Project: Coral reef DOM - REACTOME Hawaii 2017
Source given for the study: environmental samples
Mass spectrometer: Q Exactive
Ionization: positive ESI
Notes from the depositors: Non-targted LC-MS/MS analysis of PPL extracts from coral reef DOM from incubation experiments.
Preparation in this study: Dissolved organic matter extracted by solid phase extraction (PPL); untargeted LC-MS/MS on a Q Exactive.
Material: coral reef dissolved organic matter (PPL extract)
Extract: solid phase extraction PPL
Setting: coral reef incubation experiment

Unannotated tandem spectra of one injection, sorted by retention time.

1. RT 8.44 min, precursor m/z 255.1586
95.085: 48 | 109.101: 161 | 111.080: 27 | 123.117: 22 | 125.096: 44 | 135.080: 34 | 137.096: 59 | 139.075: 117 | 149.132: 116 | 151.148: 112 | 153.091: 24 | 167.143: 85 | 175.148: 24 | 191.143: 41 | 193.159: 38 | 195.138: 999 | 255.159: 86

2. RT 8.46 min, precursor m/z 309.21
83.086: 20 | 95.085: 18 | 107.085: 20 | 109.101: 18 | 119.085: 17 | 145.054: 438 | 157.080: 20 | 217.123: 17 | 227.133: 786 | 231.137: 22 | 277.143: 17 | 291.158: 16 | 291.194: 21 | 309.210: 999

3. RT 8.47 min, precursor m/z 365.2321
81.070: 341 | 93.070: 466 | 95.085: 415 | 105.070: 464 | 107.085: 581 | 109.065: 273 | 109.101: 287 | 119.086: 693 | 121.101: 263 | 123.080: 299 | 133.101: 453 | 145.101: 355 | 147.117: 999 | 157.102: 297 | 159.117: 335 | 161.132: 687 | 287.164: 244 | 305.174: 260 | 315.195: 585 | 347.184: 270 | 347.222: 649 | 365.237: 442

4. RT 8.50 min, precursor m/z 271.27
183.174: 26 | 240.232: 999 | 254.248: 130 | 271.273: 326

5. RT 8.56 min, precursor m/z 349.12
104.992: 50 | 119.085: 44 | 158.967: 529 | 161.096: 43 | 165.014: 75 | 189.050: 999 | 190.993: 125 | 203.066: 41 | 231.061: 45 | 233.040: 320 | 236.999: 59 | 247.056: 55 | 257.039: 57 | 265.066: 56 | 271.170: 36 | 285.184: 48 | 289.102: 850 | 303.195: 39 | 313.179: 50 | 331.112: 41 | 331.190: 73 | 349.124: 638

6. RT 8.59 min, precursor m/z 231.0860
87.008: 25 | 111.008: 151 | 129.018: 999 | 139.003: 587 | 147.029: 26 | 157.013: 590 | 185.081: 35

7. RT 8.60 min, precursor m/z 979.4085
158.967: 223 | 189.050: 60 | 233.040: 284 | 247.055: 22 | 255.022: 33 | 257.039: 27 | 289.102: 40 | 327.140: 32 | 331.113: 30 | 349.124: 999 | 675.257: 242

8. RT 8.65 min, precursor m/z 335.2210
95.086: 65 | 109.101: 291 | 133.065: 76 | 145.101: 87 | 147.117: 72 | 159.117: 79 | 173.133: 82 | 175.148: 68 | 187.148: 89 | 197.133: 119 | 215.144: 98 | 233.118: 68 | 243.138: 127 | 243.211: 319 | 253.195: 217 | 261.221: 63 | 271.205: 999 | 289.216: 105 | 299.200: 65 | 317.174: 73 | 317.211: 170 | 335.221: 202

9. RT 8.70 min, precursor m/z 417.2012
109.101: 20 | 167.068: 116 | 237.145: 25 | 381.225: 999 | 417.196: 425

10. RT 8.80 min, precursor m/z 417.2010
81.070: 38 | 95.085: 20 | 109.065: 22 | 109.101: 20 | 119.085: 38 | 121.101: 33 | 295.151: 191 | 381.225: 999 | 399.212: 44 | 417.195: 595

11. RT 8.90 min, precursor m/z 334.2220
105.070: 30 | 133.065: 42 | 147.117: 27 | 157.101: 47 | 161.133: 27 | 171.117: 241 | 173.132: 44 | 175.112: 68 | 181.101: 86 | 189.127: 187 | 199.112: 234 | 207.138: 45 | 217.123: 999 | 221.153: 68 | 231.138: 117 | 235.133: 37 | 249.148: 704 | 267.159: 52 | 281.175: 113 | 285.170: 33 | 316.302: 28 | 317.197: 166

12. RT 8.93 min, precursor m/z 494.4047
84.081: 15 | 86.096: 14 | 88.076: 22 | 89.060: 15 | 102.092: 18 | 112.112: 47 | 114.091: 24 | 132.102: 19 | 146.118: 30 | 212.237: 22 | 238.252: 22 | 240.268: 14 | 256.263: 161 | 300.289: 373 | 344.316: 161 | 388.342: 115 | 432.369: 91 | 447.345: 10 | 476.337: 22 | 476.397: 36 | 494.405: 999

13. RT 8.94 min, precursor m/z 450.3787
88.076: 42 | 102.091: 31 | 132.102: 24 | 146.118: 42 | 256.263: 347 | 300.289: 397 | 388.342: 118 | 415.242: 9 | 432.369: 69 | 447.345: 9 | 450.379: 999

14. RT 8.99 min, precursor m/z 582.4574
84.081: 14 | 86.096: 67 | 88.076: 37 | 89.059: 10 | 93.070: 8 | 95.085: 8 | 102.091: 26 | 114.091: 9 | 132.102: 32 | 146.118: 29 | 212.238: 26 | 238.254: 31 | 240.268: 14 | 256.263: 287 | 300.289: 376 | 344.316: 157 | 447.348: 9 | 476.394: 68 | 520.423: 90 | 564.447: 70 | 582.458: 999

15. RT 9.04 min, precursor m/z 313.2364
79.054: 170 | 81.070: 384 | 85.101: 470 | 93.070: 326 | 95.085: 594 | 97.101: 147 | 99.080: 210 | 107.085: 239 | 113.096: 612 | 119.085: 147 | 121.101: 639 | 139.112: 456 | 147.117: 307 | 149.096: 215 | 151.112: 145 | 165.127: 277 | 167.107: 166 | 185.117: 188 | 203.128: 203 | 211.133: 187 | 277.216: 740 | 295.226: 999

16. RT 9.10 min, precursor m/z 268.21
131.086: 60 | 157.088: 55 | 159.081: 989 | 177.091: 231 | 187.075: 952 | 191.107: 999 | 210.004: 138 | 219.102: 371 | 251.128: 255

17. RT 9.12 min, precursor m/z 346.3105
81.070: 6 | 89.107: 7 | 91.054: 248 | 119.086: 15 | 254.248: 189 | 328.300: 17 | 329.175: 8 | 346.311: 999

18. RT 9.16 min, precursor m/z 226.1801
79.054: 52 | 81.070: 238 | 83.086: 225 | 93.070: 97 | 95.086: 214 | 97.065: 62 | 97.101: 119 | 100.076: 63 | 107.085: 186 | 109.101: 57 | 111.081: 81 | 121.101: 187 | 124.112: 65 | 135.117: 58 | 163.148: 361 | 173.133: 112 | 180.175: 747 | 181.159: 104 | 198.185: 113 | 208.134: 53 | 208.169: 81 | 226.180: 999

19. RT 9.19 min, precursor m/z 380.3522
112.112: 999 | 380.353: 247

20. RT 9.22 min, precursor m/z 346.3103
81.070: 7 | 91.054: 305 | 95.086: 8 | 113.060: 8 | 119.086: 7 | 169.104: 8 | 227.200: 7 | 254.248: 229 | 275.200: 7 | 279.159: 7 | 293.210: 21 | 311.221: 10 | 328.299: 17 | 329.175: 9 | 346.311: 999

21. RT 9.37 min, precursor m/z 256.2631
81.070: 72 | 83.086: 36 | 84.081: 7 | 85.065: 47 | 85.101: 17 | 95.086: 129 | 97.101: 20 | 109.101: 58 | 111.117: 6 | 112.112: 12 | 113.096: 16 | 123.117: 16 | 151.149: 5 | 178.132: 5 | 182.190: 8 | 196.206: 8 | 200.201: 11 | 214.217: 6 | 238.253: 215 | 239.236: 10 | 256.263: 999

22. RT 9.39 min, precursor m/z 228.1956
81.070: 421 | 83.086: 385 | 93.070: 129 | 95.085: 999 | 97.065: 90 | 97.101: 282 | 105.070: 71 | 107.085: 77 | 109.101: 655 | 111.080: 108 | 119.085: 195 | 123.117: 81 | 133.101: 244 | 135.117: 73 | 137.096: 86 | 147.117: 133 | 149.132: 87 | 151.148: 125 | 175.148: 800 | 193.159: 303 | 211.169: 103 | 228.196: 121

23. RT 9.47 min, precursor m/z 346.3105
91.054: 160 | 114.128: 7 | 254.248: 111 | 269.153: 10 | 283.168: 7 | 311.162: 6 | 328.299: 24 | 329.174: 10 | 346.311: 999

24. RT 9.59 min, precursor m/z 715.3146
281.135: 34 | 309.130: 106 | 327.141: 54 | 367.246: 195 | 368.249: 181 | 369.152: 999 | 369.250: 165

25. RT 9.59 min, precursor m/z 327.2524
79.054: 133 | 81.070: 317 | 85.101: 345 | 93.070: 291 | 95.085: 332 | 97.101: 143 | 99.080: 146 | 107.086: 171 | 113.096: 412 | 121.101: 723 | 131.085: 132 | 139.112: 750 | 141.127: 154 | 149.096: 228 | 155.107: 226 | 165.127: 123 | 167.107: 136 | 183.138: 319 | 217.144: 388 | 277.216: 999 | 295.226: 391 | 309.242: 438

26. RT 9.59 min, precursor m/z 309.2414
79.054: 68 | 81.070: 129 | 93.070: 124 | 95.049: 78 | 95.086: 116 | 97.101: 59 | 99.080: 227 | 107.086: 86 | 109.101: 74 | 121.101: 101 | 125.096: 63 | 133.101: 63 | 135.117: 65 | 139.112: 60 | 151.112: 148 | 161.133: 60 | 165.127: 83 | 179.143: 47 | 221.154: 56 | 259.206: 51 | 277.216: 912 | 309.240: 999

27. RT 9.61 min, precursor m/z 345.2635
81.070: 339 | 85.101: 504 | 93.070: 271 | 95.086: 407 | 97.101: 193 | 99.080: 174 | 107.086: 236 | 113.096: 557 | 121.101: 520 | 125.096: 201 | 139.112: 481 | 141.127: 196 | 147.117: 197 | 149.096: 250 | 155.107: 167 | 165.127: 264 | 183.138: 242 | 185.117: 193 | 217.143: 183 | 277.216: 999 | 295.226: 528 | 309.242: 392

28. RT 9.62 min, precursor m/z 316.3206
85.101: 40 | 88.076: 134 | 102.091: 11 | 106.086: 260 | 134.081: 9 | 256.263: 33 | 298.251: 27 | 298.312: 7 | 316.323: 999

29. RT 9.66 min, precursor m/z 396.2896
81.070: 115 | 93.070: 295 | 94.065: 393 | 95.049: 130 | 95.086: 98 | 96.081: 999 | 105.070: 87 | 107.086: 148 | 108.081: 189 | 109.101: 104 | 119.086: 149 | 121.065: 256 | 121.101: 261 | 133.101: 123 | 136.076: 678 | 145.101: 96 | 147.117: 127 | 157.101: 120 | 188.107: 280 | 227.180: 102 | 269.190: 150 | 378.279: 431

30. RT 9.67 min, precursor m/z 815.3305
93.069: 41 | 184.073: 60 | 195.063: 378 | 281.099: 806 | 299.109: 70 | 367.137: 365 | 440.140: 51 | 453.173: 182 | 471.182: 64 | 508.087: 43 | 539.213: 85 | 557.223: 54 | 643.238: 49 | 815.330: 999

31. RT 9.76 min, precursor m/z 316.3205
85.101: 24 | 88.076: 138 | 106.086: 270 | 298.310: 12 | 316.322: 999

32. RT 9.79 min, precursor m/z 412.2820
75.044: 999 | 83.086: 42 | 85.101: 282 | 97.101: 67 | 98.984: 571 | 111.117: 38 | 124.016: 79 | 142.026: 151 | 155.010: 234 | 157.101: 40 | 173.021: 195 | 271.263: 579 | 351.231: 65 | 369.240: 856 | 380.297: 35 | 394.270: 105 | 394.352: 68

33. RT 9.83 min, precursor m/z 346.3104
81.070: 65 | 83.086: 30 | 85.101: 22 | 91.054: 76 | 95.086: 106 | 100.112: 24 | 109.101: 70 | 123.117: 21 | 136.112: 90 | 211.206: 999 | 247.205: 29 | 328.299: 126 | 346.311: 752

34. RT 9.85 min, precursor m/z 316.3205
85.101: 10 | 88.076: 116 | 102.091: 33 | 106.086: 115 | 272.295: 9 | 298.252: 9 | 298.310: 98 | 316.322: 999

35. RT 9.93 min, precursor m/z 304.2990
91.054: 359 | 212.237: 220 | 304.299: 999

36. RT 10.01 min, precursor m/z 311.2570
79.054: 68 | 81.070: 233 | 83.086: 229 | 93.070: 129 | 95.085: 219 | 97.065: 46 | 97.101: 171 | 107.086: 104 | 109.101: 102 | 111.080: 38 | 111.117: 57 | 121.101: 190 | 123.117: 63 | 125.096: 30 | 135.117: 148 | 137.132: 41 | 142.939: 85 | 149.133: 70 | 163.148: 31 | 219.211: 37 | 237.221: 43 | 311.257: 999

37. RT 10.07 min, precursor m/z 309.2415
79.054: 84 | 81.070: 151 | 85.101: 92 | 93.070: 139 | 95.049: 99 | 95.085: 147 | 97.101: 92 | 99.080: 139 | 107.086: 123 | 109.101: 100 | 113.096: 106 | 119.086: 65 | 121.101: 122 | 125.096: 123 | 133.101: 70 | 135.117: 75 | 151.112: 140 | 165.127: 179 | 203.127: 81 | 259.206: 68 | 277.216: 999 | 309.241: 414

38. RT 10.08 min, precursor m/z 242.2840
85.101: 141 | 88.076: 7 | 200.201: 24 | 201.204: 121 | 242.284: 999

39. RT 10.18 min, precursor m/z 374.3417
81.070: 82 | 83.086: 57 | 91.054: 94 | 95.086: 108 | 97.101: 41 | 109.101: 82 | 123.117: 41 | 125.096: 21 | 136.112: 94 | 155.107: 90 | 164.106: 43 | 239.237: 999 | 282.279: 26 | 356.331: 95 | 374.341: 528

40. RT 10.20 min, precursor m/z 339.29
79.054: 43 | 81.070: 167 | 83.086: 190 | 85.101: 41 | 93.070: 80 | 95.086: 228 | 97.065: 31 | 97.101: 135 | 105.070: 20 | 107.085: 63 | 109.101: 141 | 111.080: 21 | 111.117: 42 | 119.085: 23 | 121.101: 123 | 123.117: 50 | 135.117: 97 | 149.133: 56 | 163.148: 31 | 247.242: 29 | 265.253: 30 | 339.289: 999

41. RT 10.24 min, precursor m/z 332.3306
91.054: 405 | 240.269: 255 | 332.331: 999

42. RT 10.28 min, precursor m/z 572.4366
81.070: 22 | 85.101: 183 | 87.044: 71 | 88.039: 32 | 89.060: 999 | 99.117: 24 | 106.050: 24 | 107.071: 24 | 117.091: 45 | 131.070: 27 | 133.086: 630 | 141.164: 28 | 177.112: 202 | 184.073: 111 | 221.138: 38 | 273.242: 28 | 371.230: 21 | 387.289: 27 | 415.253: 109 | 447.347: 56 | 555.411: 46

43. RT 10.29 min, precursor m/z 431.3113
81.070: 44 | 83.086: 44 | 88.039: 44 | 95.086: 42 | 97.101: 57 | 106.050: 428 | 107.086: 25 | 109.101: 36 | 116.034: 169 | 121.101: 49 | 123.117: 27 | 135.117: 34 | 145.061: 999 | 163.071: 75 | 187.071: 45 | 233.227: 55 | 251.237: 51 | 280.263: 213 | 298.274: 245 | 326.269: 316 | 395.290: 154 | 413.301: 272

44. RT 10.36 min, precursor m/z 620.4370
87.044: 192 | 89.060: 999 | 121.065: 277 | 131.070: 104 | 133.086: 812 | 147.081: 164 | 161.060: 34 | 165.091: 244 | 177.112: 233 | 209.117: 86 | 217.123: 79 | 221.139: 34 | 233.190: 333 | 236.149: 72 | 277.185: 40 | 277.215: 567 | 321.242: 92 | 447.348: 105 | 456.331: 81 | 491.285: 116 | 603.410: 194 | 620.434: 98

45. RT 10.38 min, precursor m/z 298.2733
81.070: 728 | 83.086: 876 | 85.064: 193 | 93.070: 208 | 95.086: 999 | 97.101: 930 | 99.080: 349 | 107.085: 278 | 109.101: 620 | 111.117: 426 | 121.101: 185 | 123.117: 398 | 135.116: 265 | 147.116: 222 | 149.132: 309 | 161.132: 200 | 163.148: 185 | 175.148: 232 | 245.227: 425 | 253.251: 178 | 263.237: 537 | 281.246: 192

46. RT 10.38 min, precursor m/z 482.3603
86.096: 96 | 104.107: 999 | 125.000: 62 | 184.073: 133 | 482.360: 206

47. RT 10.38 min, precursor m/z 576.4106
87.044: 135 | 89.060: 999 | 93.070: 39 | 107.086: 31 | 121.065: 331 | 133.086: 605 | 145.122: 47 | 147.080: 107 | 149.096: 41 | 159.117: 35 | 165.091: 252 | 177.113: 185 | 191.107: 35 | 209.118: 84 | 221.137: 35 | 233.190: 312 | 277.216: 504 | 321.242: 100 | 447.261: 178 | 447.348: 90 | 559.386: 311 | 576.415: 41

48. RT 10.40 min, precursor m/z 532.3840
87.044: 113 | 89.060: 999 | 93.070: 37 | 95.086: 27 | 104.107: 120 | 121.065: 352 | 131.071: 29 | 133.086: 602 | 135.081: 27 | 147.080: 156 | 165.091: 345 | 177.112: 238 | 177.126: 33 | 209.118: 159 | 233.190: 310 | 277.216: 442 | 315.180: 29 | 321.244: 117 | 403.233: 294 | 409.157: 29 | 447.348: 84 | 515.358: 290

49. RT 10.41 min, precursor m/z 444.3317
87.044: 27 | 89.060: 555 | 93.070: 62 | 101.096: 26 | 121.065: 573 | 133.086: 455 | 147.081: 81 | 165.091: 395 | 177.113: 78 | 199.073: 86 | 209.117: 172 | 227.128: 50 | 233.190: 151 | 271.154: 38 | 277.216: 161 | 299.161: 65 | 315.180: 999 | 399.252: 40 | 427.306: 282

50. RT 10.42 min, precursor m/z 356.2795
89.060: 263 | 93.070: 76 | 95.049: 30 | 121.065: 626 | 133.086: 172 | 139.075: 64 | 147.080: 37 | 165.091: 496 | 209.117: 38 | 227.128: 999 | 320.255: 22

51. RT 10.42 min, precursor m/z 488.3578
81.070: 49 | 89.060: 999 | 93.070: 157 | 95.086: 94 | 105.070: 53 | 121.065: 632 | 131.085: 63 | 133.086: 758 | 147.080: 82 | 149.096: 45 | 159.117: 68 | 165.091: 544 | 177.112: 264 | 177.126: 52 | 209.116: 199 | 233.190: 250 | 236.149: 564 | 277.216: 413 | 359.206: 817 | 447.348: 91 | 470.382: 171 | 471.332: 456

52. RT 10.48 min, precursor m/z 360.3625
91.054: 414 | 163.075: 11 | 268.299: 265 | 360.362: 999

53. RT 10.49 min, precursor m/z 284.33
81.070: 5 | 95.085: 9 | 109.101: 6 | 110.104: 6 | 234.230: 7 | 266.190: 8 | 284.331: 999

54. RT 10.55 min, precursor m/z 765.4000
215.029: 24 | 247.055: 38 | 257.039: 151 | 289.102: 999 | 303.117: 82 | 331.113: 140 | 383.203: 79 | 405.186: 201

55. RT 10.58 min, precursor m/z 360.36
91.054: 363 | 268.300: 231 | 342.318: 13 | 360.363: 999

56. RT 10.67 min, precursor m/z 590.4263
85.101: 170 | 87.044: 105 | 89.060: 999 | 119.049: 26 | 121.065: 300 | 131.071: 40 | 133.086: 718 | 135.080: 89 | 147.080: 139 | 149.096: 133 | 163.112: 79 | 165.091: 176 | 177.112: 200 | 209.118: 70 | 247.206: 182 | 273.224: 31 | 291.231: 371 | 335.258: 91 | 447.259: 40 | 447.346: 78 | 448.350: 28 | 573.399: 131

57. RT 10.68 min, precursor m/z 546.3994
85.101: 211 | 87.044: 89 | 89.060: 999 | 93.070: 42 | 121.065: 415 | 133.086: 717 | 135.080: 78 | 147.081: 130 | 149.096: 114 | 163.112: 87 | 165.091: 248 | 177.112: 205 | 191.106: 49 | 209.118: 126 | 221.138: 39 | 247.205: 225 | 291.231: 436 | 315.180: 45 | 335.255: 75 | 403.233: 203 | 447.347: 61 | 529.373: 287

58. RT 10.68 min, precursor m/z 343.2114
81.070: 36 | 95.086: 28 | 107.085: 24 | 109.101: 35 | 111.008: 39 | 121.101: 21 | 139.003: 428 | 157.013: 999 | 163.075: 24 | 197.081: 22 | 213.076: 46 | 343.216: 151

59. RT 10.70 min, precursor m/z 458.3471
85.101: 254 | 87.044: 41 | 89.060: 889 | 91.054: 34 | 93.070: 88 | 121.065: 784 | 133.086: 691 | 135.080: 57 | 147.081: 114 | 149.096: 61 | 163.112: 38 | 165.091: 524 | 177.112: 111 | 209.117: 235 | 227.128: 60 | 247.206: 182 | 271.153: 54 | 291.231: 226 | 315.180: 999 | 335.259: 31 | 441.321: 262 | 447.347: 74

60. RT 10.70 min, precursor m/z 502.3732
85.101: 215 | 87.044: 54 | 89.060: 999 | 93.070: 65 | 119.049: 40 | 121.065: 616 | 133.086: 692 | 135.080: 97 | 147.080: 157 | 149.096: 140 | 163.112: 107 | 165.091: 454 | 177.112: 187 | 209.117: 181 | 247.205: 155 | 291.231: 331 | 313.272: 45 | 315.179: 40 | 335.257: 60 | 359.207: 454 | 447.349: 77 | 485.347: 279
